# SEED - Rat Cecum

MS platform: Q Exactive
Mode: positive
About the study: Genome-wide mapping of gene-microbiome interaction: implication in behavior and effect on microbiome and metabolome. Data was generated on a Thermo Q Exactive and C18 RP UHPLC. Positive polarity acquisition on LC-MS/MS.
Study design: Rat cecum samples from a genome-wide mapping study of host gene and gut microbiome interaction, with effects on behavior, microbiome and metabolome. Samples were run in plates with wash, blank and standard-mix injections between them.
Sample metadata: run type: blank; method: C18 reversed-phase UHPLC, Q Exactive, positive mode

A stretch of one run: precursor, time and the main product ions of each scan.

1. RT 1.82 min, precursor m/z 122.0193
56.891	1
62.929	7
72.937	6
76.095	1
78.997	3
84.960	3
90.948	1
97.008	28
99.003	6
116.966	2
122.019	100

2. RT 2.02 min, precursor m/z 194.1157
58.066	19
71.952	15
107.049	2
111.968	6
112.979	2
129.979	2
130.989	5
135.044	56
148.977	2
194.117	100

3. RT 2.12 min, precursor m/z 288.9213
90.977	100
96.026	6
220.936	14

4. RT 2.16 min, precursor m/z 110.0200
67.055	4
72.937	5
77.999	10
87.004	100
96.009	11

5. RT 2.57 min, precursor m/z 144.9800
62.929	20
103.956	13
121.966	100
144.982	3

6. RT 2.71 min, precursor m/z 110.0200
77.999	5
87.004	100

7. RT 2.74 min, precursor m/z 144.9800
62.929	19
103.956	12
121.966	100
144.982	4

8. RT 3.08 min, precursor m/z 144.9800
62.929	20
103.956	12
121.966	100
144.982	3

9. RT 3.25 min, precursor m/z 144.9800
62.929	19
103.956	11
121.966	100
144.982	4

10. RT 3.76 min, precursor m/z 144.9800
62.929	22
103.956	16
121.966	100
144.982	4

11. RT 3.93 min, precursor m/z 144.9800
62.930	20
103.956	14
121.966	100

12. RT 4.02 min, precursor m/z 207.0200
89.084	4
102.865	5
115.964	100
133.975	27
184.002	10

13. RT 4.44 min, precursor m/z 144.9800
62.930	20
103.956	11
121.966	100

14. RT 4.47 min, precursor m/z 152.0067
88.004	100
97.009	80
100.014	16

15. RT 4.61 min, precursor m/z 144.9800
62.930	21
103.956	16
121.966	100

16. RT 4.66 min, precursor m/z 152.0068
54.081	12
78.034	11
87.977	18
88.004	100
97.010	60
115.964	17

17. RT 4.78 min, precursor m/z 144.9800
62.929	19
103.956	15
120.965	3
121.966	100

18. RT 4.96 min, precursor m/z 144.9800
62.929	20
103.956	12
121.966	100

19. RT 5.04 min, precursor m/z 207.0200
51.948	4
79.091	4
99.931	4
115.964	100
133.975	33
156.933	5
184.001	11

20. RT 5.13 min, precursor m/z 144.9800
62.929	17
103.956	11
121.966	100
144.982	3

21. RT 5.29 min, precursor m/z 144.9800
62.929	20
103.956	14
121.966	100
144.982	3

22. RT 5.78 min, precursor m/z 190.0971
65.980	4
66.034	8
80.948	4
84.044	6
87.977	4
104.008	7
107.060	34
125.071	28
148.087	22
149.071	9
149.082	10
149.108	8
168.808	4
172.087	20
190.096	100

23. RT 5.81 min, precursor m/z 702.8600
90.977	66
158.964	66
226.952	100
362.928	5

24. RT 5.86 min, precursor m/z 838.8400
90.977	45
158.964	55
162.092	3
226.951	100
239.918	3
294.940	5
362.927	15
411.320	4
430.915	6
647.848	4
717.414	4

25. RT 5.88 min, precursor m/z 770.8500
90.977	57
99.950	3
125.165	3
158.964	58
226.952	100
362.927	16
539.823	3
572.371	4

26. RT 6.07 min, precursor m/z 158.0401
72.937	4
74.938	40
75.936	4
76.933	34
90.948	3
90.977	3
92.948	14
94.943	10
110.959	3
113.964	4
115.964	100
116.960	8
117.960	96
131.975	3
133.975	31
134.971	5
135.970	32
158.040	4

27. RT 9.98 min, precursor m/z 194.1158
58.066	15
71.952	11
111.968	6
112.978	2
130.989	5
135.044	53
194.117	100

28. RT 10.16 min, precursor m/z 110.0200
67.054	4
72.937	6
77.999	9
81.070	3
87.004	100
96.009	15

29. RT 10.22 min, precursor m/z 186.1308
61.011	30
67.942	17
74.097	20
75.026	25
79.021	82
86.010	21
88.021	43
93.037	64
95.016	20
122.964	79
145.102	17
163.115	100

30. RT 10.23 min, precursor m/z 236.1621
90.977	17
103.867	4
110.015	4
194.011	3
236.162	100

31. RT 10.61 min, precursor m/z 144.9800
62.929	21
103.956	13
121.966	100
144.982	4

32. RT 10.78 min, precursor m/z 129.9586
63.081	5
72.937	24
77.999	21
86.006	7
87.004	100
90.948	9
94.123	6
106.943	23
110.866	6
113.964	27

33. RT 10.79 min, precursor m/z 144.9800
62.929	19
103.956	10
121.966	100
144.982	3

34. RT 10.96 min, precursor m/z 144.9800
62.929	20
103.955	12
121.966	100
144.982	4

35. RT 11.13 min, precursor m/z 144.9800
62.929	21
103.955	11
121.966	100

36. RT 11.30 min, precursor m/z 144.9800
62.929	19
103.956	14
120.965	4
121.966	100
144.983	4

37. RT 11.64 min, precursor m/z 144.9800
62.929	17
103.956	13
120.965	5
121.966	100

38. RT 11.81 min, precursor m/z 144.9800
62.929	20
103.955	13
121.966	100

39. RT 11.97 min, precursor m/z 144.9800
62.929	20
103.956	14
121.966	100
